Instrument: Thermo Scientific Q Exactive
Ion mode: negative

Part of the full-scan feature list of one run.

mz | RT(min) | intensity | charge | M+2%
766.107 | 13.73 | 1.1e5 | - | -
424.048 | 13.73 | 1.1e5 | - | -
146.103 | 13.76 | 5.1e5 | - | -
563.179 | 13.76 | 4.1e5 | - | -
292.072 | 13.76 | 2.9e5 | - | -
361.138 | 13.76 | 2.7e5 | - | -
331.055 | 13.76 | 2.3e5 | - | -
276.108 | 13.76 | 2.2e5 | - | -
145.050 | 13.76 | 2.0e5 | - | -
491.085 | 13.76 | 1.9e5 | - | -
563.123 | 13.76 | 1.8e5 | - | -
88.988 | 13.76 | 1.6e5 | - | -
402.164 | 13.76 | 1.3e5 | - | -
125.900 | 13.76 | 1.2e5 | - | -
117.019 | 13.79 | 9.0e5 | - | -
184.001 | 13.79 | 7.2e5 | - | -
244.023 | 13.79 | 4.7e5 | - | -
289.044 | 13.79 | 1.4e5 | - | -
213.947 | 13.79 | 1.4e5 | - | -
318.096 | 13.79 | 1.3e5 | - | -
440.132 | 13.82 | 8.6e5 | 1 | -
244.113 | 13.82 | 7.8e5 | - | -
414.093 | 13.82 | 6.3e5 | 1 | -
115.040 | 13.82 | 5.3e5 | - | -
129.055 | 13.82 | 3.2e5 | - | -
214.148 | 13.82 | 2.0e5 | - | -
142.051 | 13.82 | 1.8e5 | - | -
336.050 | 13.82 | 1.5e5 | - | -
116.035 | 13.82 | 1.4e5 | - | -
131.046 | 13.82 | 1.1e5 | - | -
120.012 | 13.84 | 6.1e5 | - | -
281.979 | 13.84 | 5.1e5 | - | -
198.017 | 13.84 | 4.4e5 | - | -
353.077 | 13.84 | 2.6e5 | - | -
130.051 | 13.84 | 2.1e5 | - | -
401.528 | 13.84 | 1.5e5 | - | -
145.098 | 13.84 | 1.3e5 | - | -
258.038 | 13.84 | 1.3e5 | - | -
203.067 | 13.84 | 1.1e5 | - | -
288.060 | 13.84 | 1.1e5 | - | -
247.033 | 13.87 | 4.4e5 | - | -
304.115 | 13.87 | 4.4e5 | - | -
281.108 | 13.87 | 4.0e5 | 1 | -
261.049 | 13.87 | 3.0e5 | - | -
410.003 | 13.87 | 2.7e5 | - | -
442.009 | 13.87 | 2.7e5 | - | -
204.986 | 13.87 | 2.0e5 | - | -
112.937 | 13.87 | 1.6e5 | - | -
297.060 | 13.87 | 1.5e5 | - | -
295.994 | 13.87 | 1.3e5 | - | -
247.093 | 13.87 | 1.2e5 | - | -
310.021 | 13.87 | 1.1e5 | - | -
272.065 | 13.90 | 7.2e5 | 1 | -
134.943 | 13.90 | 5.8e5 | - | -
381.988 | 13.90 | 4.9e5 | - | -
243.038 | 13.90 | 3.9e5 | - | -
370.042 | 13.90 | 2.9e5 | - | -
457.020 | 13.90 | 2.9e5 | - | -
299.989 | 13.90 | 1.9e5 | - | -
379.144 | 13.90 | 1.8e5 | - | -
263.097 | 13.90 | 1.6e5 | - | -
365.940 | 13.90 | 1.6e5 | - | -
379.955 | 13.90 | 1.2e5 | - | -
169.986 | 13.90 | 1.1e5 | - | -
440.047 | 13.90 | 1.1e5 | - | -
216.028 | 13.92 | 9.2e5 | - | -
644.030 | 13.92 | 8.9e5 | 1 | -
267.963 | 13.92 | 4.1e5 | - | -
172.001 | 13.92 | 3.5e5 | - | -
302.533 | 13.92 | 3.0e5 | - | -
299.002 | 13.92 | 2.7e5 | - | -
342.071 | 13.92 | 2.7e5 | - | -
397.966 | 13.92 | 2.2e5 | - | -
779.962 | 13.92 | 1.7e5 | - | -
396.979 | 13.92 | 1.5e5 | - | -
328.900 | 13.92 | 1.4e5 | - | -
337.945 | 13.92 | 1.4e5 | - | -
495.943 | 13.92 | 1.3e5 | - | -
352.213 | 13.92 | 1.3e5 | - | -
550.877 | 13.95 | 7.1e5 | 1 | 35
686.811 | 13.95 | 5.6e5 | 1 | 39
252.039 | 13.95 | 5.1e5 | - | -
648.853 | 13.95 | 4.3e5 | - | -
256.947 | 13.95 | 3.6e5 | - | -
646.875 | 13.95 | 3.4e5 | - | -
159.965 | 13.95 | 3.3e5 | - | -
97.977 | 13.95 | 2.8e5 | - | -
742.006 | 13.95 | 2.4e5 | - | -
784.787 | 13.95 | 2.2e5 | - | -
479.965 | 13.95 | 2.0e5 | - | -
159.054 | 13.95 | 2.0e5 | - | -
492.836 | 13.95 | 1.9e5 | - | -
650.853 | 13.95 | 1.7e5 | - | -
356.940 | 13.95 | 1.6e5 | - | -
110.985 | 13.95 | 1.5e5 | - | -
590.811 | 13.95 | 1.5e5 | - | -
192.957 | 13.95 | 1.4e5 | - | -
604.865 | 13.95 | 1.3e5 | - | -
289.995 | 13.95 | 1.3e5 | - | -
216.994 | 13.95 | 1.2e5 | - | -
744.851 | 13.95 | 1.2e5 | - | -
388.911 | 13.95 | 1.1e5 | - | -
137.996 | 13.98 | 6.0e5 | - | -
212.957 | 13.98 | 5.7e5 | - | -
588.833 | 13.98 | 5.7e5 | 1 | 33
354.925 | 13.98 | 5.2e5 | - | -
350.869 | 13.98 | 3.1e5 | - | -
268.947 | 13.98 | 2.8e5 | - | -
394.859 | 13.98 | 2.6e5 | - | -
143.970 | 13.98 | 2.6e5 | - | -
184.092 | 13.98 | 1.6e5 | - | -
236.861 | 13.98 | 1.4e5 | - | -
542.009 | 13.98 | 1.2e5 | - | -
338.929 | 13.98 | 1.2e5 | - | -
96.929 | 14.01 | 5.6e5 | - | -
430.844 | 14.01 | 4.8e5 | - | -
484.813 | 14.01 | 3.5e5 | - | -
526.823 | 14.01 | 3.3e5 | - | -
444.033 | 14.01 | 3.0e5 | - | -
160.949 | 14.01 | 1.9e5 | - | -
448.846 | 14.01 | 1.8e5 | - | -
296.882 | 14.01 | 1.5e5 | - | -
356.922 | 14.01 | 1.4e5 | - | -
432.558 | 14.01 | 1.2e5 | - | -
334.838 | 14.01 | 1.2e5 | - | -
168.066 | 14.01 | 1.1e5 | - | -
292.914 | 14.04 | 8.6e5 | - | -
308.795 | 14.04 | 5.4e5 | - | -
232.884 | 14.04 | 5.1e5 | - | -
224.165 | 14.04 | 4.9e5 | - | -
97.959 | 14.04 | 4.5e5 | - | -
134.916 | 14.04 | 3.8e5 | - | -
98.964 | 14.04 | 3.6e5 | - | -
252.892 | 14.04 | 3.5e5 | - | -
234.891 | 14.04 | 3.1e5 | - | -
386.836 | 14.04 | 3.1e5 | - | -
613.139 | 14.04 | 2.9e5 | - | -
79.957 | 14.04 | 2.3e5 | - | -
535.036 | 14.04 | 1.2e5 | - | -
116.959 | 14.04 | 1.2e5 | - | -
115.003 | 14.06 | 8.9e5 | - | -
171.006 | 14.06 | 7.2e5 | - | -
93.046 | 14.06 | 6.4e5 | - | -
96.930 | 14.06 | 5.7e5 | - | -
392.017 | 14.06 | 5.2e5 | - | -
568.057 | 14.06 | 2.9e5 | - | -
274.177 | 14.06 | 2.7e5 | - | -
429.973 | 14.06 | 2.2e5 | - | -
71.013 | 14.06 | 2.2e5 | - | -
174.016 | 14.06 | 2.2e5 | - | -
180.078 | 14.06 | 1.6e5 | - | -
308.081 | 14.06 | 1.4e5 | - | -
319.071 | 14.06 | 1.1e5 | - | -
571.067 | 14.09 | 7.7e5 | - | -
323.028 | 14.09 | 6.9e5 | - | -
216.919 | 14.09 | 6.8e5 | - | -
314.896 | 14.09 | 6.3e5 | - | -
120.012 | 14.09 | 6.2e5 | - | -
83.025 | 14.09 | 5.6e5 | - | -
96.976 | 14.09 | 4.9e5 | - | -
300.049 | 14.09 | 4.5e5 | - | -
252.486 | 14.09 | 4.5e5 | - | -
117.929 | 14.09 | 4.4e5 | - | -
304.061 | 14.09 | 3.8e5 | - | -
376.906 | 14.09 | 3.7e5 | - | -
110.072 | 14.09 | 3.4e5 | - | -
99.926 | 14.09 | 3.1e5 | - | -
129.019 | 14.09 | 3.0e5 | - | -
308.072 | 14.09 | 2.9e5 | - | -
159.939 | 14.09 | 2.7e5 | - | -
196.074 | 14.09 | 2.4e5 | - | -
155.059 | 14.09 | 2.1e5 | - | -
172.957 | 14.09 | 2.1e5 | - | -
137.035 | 14.09 | 1.8e5 | - | -
85.029 | 14.09 | 1.8e5 | - | -
412.873 | 14.09 | 1.8e5 | - | -
242.070 | 14.09 | 1.8e5 | - | -
114.934 | 14.09 | 1.7e5 | - | -
256.085 | 14.09 | 1.6e5 | - | -
272.089 | 14.09 | 1.5e5 | - | -
193.035 | 14.09 | 1.5e5 | - | -
174.934 | 14.09 | 1.4e5 | - | -
124.007 | 14.09 | 1.4e5 | - | -
154.947 | 14.09 | 1.3e5 | - | -
136.088 | 14.09 | 1.3e5 | - | -
228.118 | 14.09 | 1.1e5 | - | -
587.029 | 14.11 | 8.6e5 | 1 | -
278.929 | 14.11 | 8.3e5 | - | -
178.963 | 14.11 | 7.1e5 | - | -
196.994 | 14.11 | 5.6e5 | - | -
392.937 | 14.11 | 5.4e5 | - | -
284.098 | 14.11 | 5.3e5 | - | -
434.947 | 14.11 | 4.2e5 | - | -
298.922 | 14.11 | 4.2e5 | - | -
215.033 | 14.11 | 3.8e5 | - | -
239.016 | 14.11 | 3.6e5 | - | -
298.114 | 14.11 | 3.2e5 | - | -
376.043 | 14.11 | 3.0e5 | - | -
154.123 | 14.11 | 2.5e5 | - | -
463.977 | 14.11 | 2.0e5 | - | -
